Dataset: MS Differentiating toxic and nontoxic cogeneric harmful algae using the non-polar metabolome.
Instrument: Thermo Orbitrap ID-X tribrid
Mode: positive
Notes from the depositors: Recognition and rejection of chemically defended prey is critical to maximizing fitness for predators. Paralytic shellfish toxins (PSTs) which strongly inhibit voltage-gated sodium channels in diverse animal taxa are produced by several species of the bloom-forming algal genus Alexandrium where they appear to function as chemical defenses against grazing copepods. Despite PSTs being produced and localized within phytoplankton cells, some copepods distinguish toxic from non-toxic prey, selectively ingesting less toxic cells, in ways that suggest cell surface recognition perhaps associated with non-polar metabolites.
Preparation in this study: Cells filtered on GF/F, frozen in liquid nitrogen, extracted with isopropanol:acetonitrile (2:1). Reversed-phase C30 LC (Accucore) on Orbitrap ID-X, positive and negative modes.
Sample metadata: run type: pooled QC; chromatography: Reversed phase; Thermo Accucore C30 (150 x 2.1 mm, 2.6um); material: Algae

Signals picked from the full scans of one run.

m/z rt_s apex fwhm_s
859.252 387 3.5e6 3
860.272 387 2.2e6 3
697.586 387 1.4e6 4
852.692 387 1.1e6 4
788.724 387 7.0e5 4
883.663 387 6.9e5 4
1160.003 387 3.9e6 3
675.604 387 2.8e6 5
878.708 387 1.1e6 4
854.629 387 1.1e6 5
723.601 387 1.1e6 4
904.703 387 1.0e6 9
1094.753 387 8.8e5 4
724.605 387 8.0e5 3
746.677 387 6.8e5 3
1380.913 387 5.9e5 4
586.541 388 4.2e6 3
701.619 388 3.4e6 4
551.503 388 1.5e6 3
872.698 388 1.5e6 4
960.786 388 8.5e5 4
1155.047 388 8.1e5 3
659.484 388 5.8e5 3
1028.734 388 5.7e5 4
800.604 388 2.4e6 3
890.708 388 2.2e6 3
1181.063 388 2.1e6 3
371.316 388 1.5e6 7
920.698 388 1.4e6 8
392.288 388 1.2e6 6
903.691 388 8.9e5 7
1022.744 388 7.1e5 15
1066.755 388 6.8e5 4
658.541 388 6.4e5 3
1072.760 388 6.0e5 7
577.519 389 3.6e6 4
1207.079 389 3.4e6 3
922.714 389 3.2e6 10
814.620 389 1.2e6 2
313.274 389 1.2e6 4
1105.066 389 9.3e5 2
640.588 389 9.3e5 3
595.530 389 8.6e5 3
1104.063 389 7.7e5 3
339.289 389 7.7e5 5
564.644 389 6.9e5 4
899.818 389 6.2e5 3
685.499 389 6.1e5 5
974.802 389 5.7e5 4
596.645 390 4.3e6 5
610.661 390 2.6e6 4
940.723 390 2.2e6 4
916.724 390 1.0e6 3
896.698 390 9.9e5 6
1010.802 390 9.4e5 4
743.559 390 2.5e6 4
525.488 390 1.0e6 4
1024.818 390 9.1e5 5
766.635 390 7.6e5 4
974.740 390 6.6e5 15
648.593 391 1.1e6 4
1238.050 391 9.7e5 3
542.514 391 8.3e5 4
638.572 391 4.0e6 4
643.527 391 1.2e6 3
535.556 391 1.2e6 4
903.563 391 6.1e5 4
902.687 392 1.5e6 9
864.693 392 1.0e6 7
736.609 392 7.7e5 7
769.575 392 7.3e5 4
948.786 392 6.9e5 4
636.677 392 6.0e5 4
662.572 392 2.5e6 4
895.621 392 2.1e6 3
856.703 392 8.8e5 4
934.771 392 8.4e5 5
622.661 392 6.4e5 6
1254.866 393 1.7e6 3
1396.414 393 1.6e6 3
918.698 393 1.4e6 4
1397.415 393 2.6e6 3
1395.394 393 1.4e6 3
1355.806 393 1.2e6 4
876.672 393 1.1e6 15
840.671 393 9.9e5 5
1411.409 393 6.4e5 4
1004.734 393 6.0e5 6
1116.771 394 4.3e6 4
904.703 394 1.0e6 5
1071.329 394 6.4e5 3
1372.832 394 6.2e5 5
1070.328 394 5.8e5 3
885.601 394 3.5e6 4
950.723 394 2.4e6 4
964.739 394 1.8e6 4
868.645 394 1.8e6 4
826.713 394 1.5e6 4
950.744 394 7.1e5 11
932.695 394 5.7e5 4
892.645 395 1.5e6 3
907.656 395 8.1e5 3
852.672 395 7.7e5 4
675.604 395 7.1e5 4
866.687 395 6.6e5 3
726.640 396 1.2e6 3
703.564 396 9.3e5 4
1142.787 396 6.5e5 3
1000.818 396 4.8e6 3
804.614 396 4.5e6 3
921.679 396 1.4e6 3
856.645 396 1.0e6 3
762.625 396 6.9e5 6
832.645 396 6.8e5 3
977.684 396 6.6e5 7
1012.818 396 6.0e5 7
944.755 397 2.0e6 3
568.530 397 2.1e6 4
814.620 397 1.7e6 2
638.608 397 1.4e6 4
748.567 397 8.8e5 4
551.504 398 2.4e6 4
928.760 398 1.6e6 3
596.561 398 1.5e6 4
1194.785 398 1.3e6 4
652.624 398 5.8e5 4
886.713 398 2.6e6 4
971.695 398 2.3e6 3
883.643 398 5.6e5 4
1076.849 399 3.7e6 3
1020.786 399 2.1e6 3
1369.821 399 1.6e6 4
822.682 399 1.4e6 4
1000.760 399 1.2e6 8
1386.848 399 1.1e6 3
997.710 399 8.6e5 3
972.729 399 3.8e6 9
798.640 399 3.2e6 5
946.713 399 2.1e6 16
1582.138 399 1.7e6 3
1250.917 399 9.4e5 3
854.687 399 8.6e5 7
942.740 399 8.4e5 8
878.687 400 3.6e6 7
800.604 400 3.6e6 2
956.734 400 2.3e6 5
1099.709 400 1.4e6 4
862.713 400 1.0e6 3
906.776 400 8.7e5 3
877.675 400 8.5e5 14
772.573 400 8.4e5 2
1144.802 400 7.8e5 4
921.701 400 7.6e5 4
874.713 400 7.2e5 4
872.604 400 6.9e5 4
1092.771 400 6.6e5 3
974.781 400 6.5e5 8
764.575 400 6.2e5 23
904.703 401 3.0e6 13
898.714 401 1.5e6 7
858.661 401 1.1e6 3
1599.084 401 1.1e6 3
688.588 401 8.0e5 3
970.771 401 7.3e5 4
818.630 401 6.7e5 3
618.525 401 5.8e5 4
1120.769 401 1.4e6 4
928.703 401 7.8e5 6
1204.314 402 4.0e6 6
934.692 402 3.6e6 3
910.692 402 2.6e6 3
976.739 402 2.3e6 3
933.270 402 1.7e6 2
911.617 402 1.7e6 3
990.755 402 1.6e6 3
598.577 402 1.4e6 4
888.620 402 1.1e6 3
935.268 402 1.1e6 2
1470.413 402 1.0e6 2
740.640 402 1.0e6 3
1513.481 402 9.6e5 2
806.687 402 9.3e5 3
934.291 402 8.4e5 3
842.630 402 6.7e5 2
1469.413 402 6.3e5 2
901.712 402 5.9e5 3
948.729 402 2.6e6 8
894.661 402 2.3e6 3
872.698 402 1.6e6 7
954.718 402 9.7e5 10
806.630 403 2.9e6 3
994.722 403 9.2e5 4
1190.917 403 7.8e5 4
1138.834 403 7.7e5 5
1503.988 403 7.0e5 3
974.673 403 6.5e5 5
782.645 403 1.3e6 4
694.719 404 2.2e6 3
1289.865 404 1.2e6 3
742.598 404 9.1e5 3
1799.289 404 6.7e5 2
1825.454 404 6.6e5 2
593.598 404 4.4e6 3
1118.787 404 3.1e6 3
680.703 404 2.8e6 3
1761.403 404 1.5e6 3
1787.418 404 1.2e6 3
664.588 404 9.5e5 3
1047.818 404 8.7e5 4
1272.838 404 8.0e5 3
1144.347 404 6.7e5 3
936.786 405 4.5e6 4
962.802 405 4.1e6 4
950.802 405 3.5e6 5
976.818 405 3.4e6 4
812.698 405 3.3e6 4
856.645 405 1.1e6 5
920.754 405 7.5e5 3
846.682 405 6.0e5 6
910.693 405 3.9e6 2
1382.929 405 2.2e6 3
933.737 405 1.5e6 2
1122.785 405 1.0e6 3
1150.886 405 8.0e5 2
1777.356 405 7.3e5 4
1019.811 405 7.2e5 4
887.616 406 2.6e6 3
1018.807 406 6.3e5 6
966.755 407 4.8e6 4
870.661 407 2.2e6 4
924.729 407 1.8e6 13
906.740 407 1.5e6 4
844.645 407 1.1e6 4
804.672 407 9.9e5 9
880.724 407 9.2e5 3
1332.913 407 9.0e5 4
802.656 407 6.4e5 7
719.559 407 5.6e5 3
978.755 407 3.6e6 3
900.729 407 3.5e6 4
880.703 407 2.8e6 7
1547.452 407 1.0e6 2
1797.303 407 9.8e5 3
1543.432 407 7.6e5 4
1577.389 407 7.3e5 4
1282.897 407 7.2e5 4
1262.392 407 5.7e5 3
918.740 408 4.8e6 4
833.649 408 3.2e6 4
974.744 408 3.2e6 7
959.687 408 2.7e6 4
1847.319 408 2.7e6 3
988.818 408 2.5e6 3
988.739 408 1.7e6 4
992.770 408 1.7e6 3
896.677 408 1.4e6 7
1545.430 408 9.0e5 3
766.656 408 8.4e5 4
969.759 408 7.7e5 7
974.723 408 6.8e5 3
975.727 408 6.8e5 3
1852.275 408 6.4e5 3
953.605 408 5.9e5 3
1823.319 408 5.6e5 3
944.755 408 2.8e6 4
915.748 408 1.7e6 3
1014.833 408 1.3e6 4
1192.932 408 1.3e6 3
1586.499 408 1.2e6 3
874.713 408 1.1e6 8
854.687 408 1.1e6 6
1028.849 408 1.0e6 3
508.545 408 9.8e5 3
1034.839 408 6.6e5 3
1255.870 408 6.5e5 3
1232.964 409 1.7e6 3
925.732 409 1.0e6 14
822.719 409 6.3e5 4
926.745 409 4.8e6 4
1064.849 409 2.3e6 3
976.760 409 2.0e6 4
856.703 409 1.7e6 7
917.579 409 1.7e6 3
914.745 409 1.5e6 3
848.698 409 9.2e5 6
832.703 409 8.1e5 4
1090.865 409 7.5e5 3
847.647 409 6.6e5 4
994.771 410 3.4e6 3
1170.818 410 3.2e6 3
884.734 410 2.4e6 3
1149.758 410 1.6e6 4
1078.865 410 1.3e6 3
955.700 410 8.5e5 3
976.796 410 8.0e5 6
1578.423 410 7.0e5 3
848.734 410 6.6e5 7
1000.796 410 6.5e5 9
1006.807 410 6.1e5 3
1371.379 410 5.9e5 3
614.572 410 4.7e6 3
1216.065 410 2.0e6 2
619.527 410 1.9e6 3
1008.309 410 1.1e6 4
764.640 410 1.1e6 3
834.682 410 1.0e6 2
579.535 410 8.8e5 4
1211.110 410 8.2e5 2
1021.305 410 7.8e5 4
1652.406 410 7.8e5 4
911.674 410 7.3e5 3
1070.839 410 5.7e5 7
1007.289 411 4.1e6 4
537.572 411 2.9e6 4
889.632 411 2.8e6 3
1070.787 411 2.4e6 4
1005.716 411 1.2e6 3
638.692 411 1.1e6 3
1176.901 411 1.1e6 4
1218.366 411 8.9e5 4
1221.365 411 6.1e5 3
860.698 411 5.9e5 4
968.770 412 4.4e6 4
1026.776 412 3.0e6 7
872.676 412 2.0e6 2
624.677 412 2.0e6 3
913.711 412 1.9e6 3
640.588 412 1.3e6 3
796.703 412 6.6e5 3
1660.518 412 1.2e6 3
870.739 412 8.2e5 3
1618.450 412 7.6e5 3
1654.405 412 7.4e5 6
1619.449 412 6.9e5 3
828.672 412 6.6e5 10
1196.834 412 6.1e5 3
1651.407 412 5.7e5 6
939.647 413 4.5e6 5
1851.350 413 1.5e6 2
1148.801 413 1.2e6 4
173.449 413 1.0e6 4
910.747 413 9.7e5 6
1147.821 413 8.6e5 4
1197.837 413 7.6e5 4
1801.334 413 7.1e5 3
656.582 413 6.0e5 5
1027.779 413 2.3e6 7
1749.303 413 1.4e6 3
846.661 413 1.1e6 4
553.519 413 1.0e6 3
991.758 413 8.5e5 3
1178.865 413 8.0e5 3
654.640 413 6.0e5 3
758.630 413 6.0e5 4
1308.913 413 6.0e5 5
904.760 413 5.6e5 9
900.765 413 5.6e5 5
850.713 414 4.2e6 3
882.719 414 3.2e6 6
1022.754 414 3.0e6 4
876.729 414 2.3e6 3
826.714 414 2.2e6 3
820.646 414 1.9e6 3
592.676 414 1.8e6 3
1647.256 414 1.6e6 2
640.624 414 1.5e6 3
928.739 414 1.3e6 3
960.765 414 1.2e6 5
570.546 414 1.1e6 3
946.692 414 9.2e5 3
952.796 414 8.8e5 4
842.687 414 7.7e5 3
855.669 414 6.7e5 3
920.792 414 6.1e5 3
1337.411 414 5.6e5 3
886.713 414 5.6e5 4
1652.443 414 1.0e6 3
1096.802 414 9.9e5 4
808.645 414 8.5e5 4
1726.425 414 7.9e5 7
1010.781 415 1.6e6 9
1002.812 415 1.5e6 6
1166.865 415 1.2e6 3
890.687 415 8.9e5 3
809.649 415 8.7e5 3
978.776 415 6.6e5 6
979.815 415 5.7e5 6
984.765 415 4.5e6 9
908.734 415 2.5e6 8
830.687 415 2.2e6 7
937.689 415 1.3e6 3
989.721 415 6.8e5 5
901.732 416 3.4e6 7
901.584 416 2.9e6 3
871.574 416 1.7e6 4
1734.536 416 1.1e6 3
1016.828 416 1.1e6 5
905.684 416 8.1e5 7
1014.755 416 7.0e5 3
903.748 416 6.9e5 8
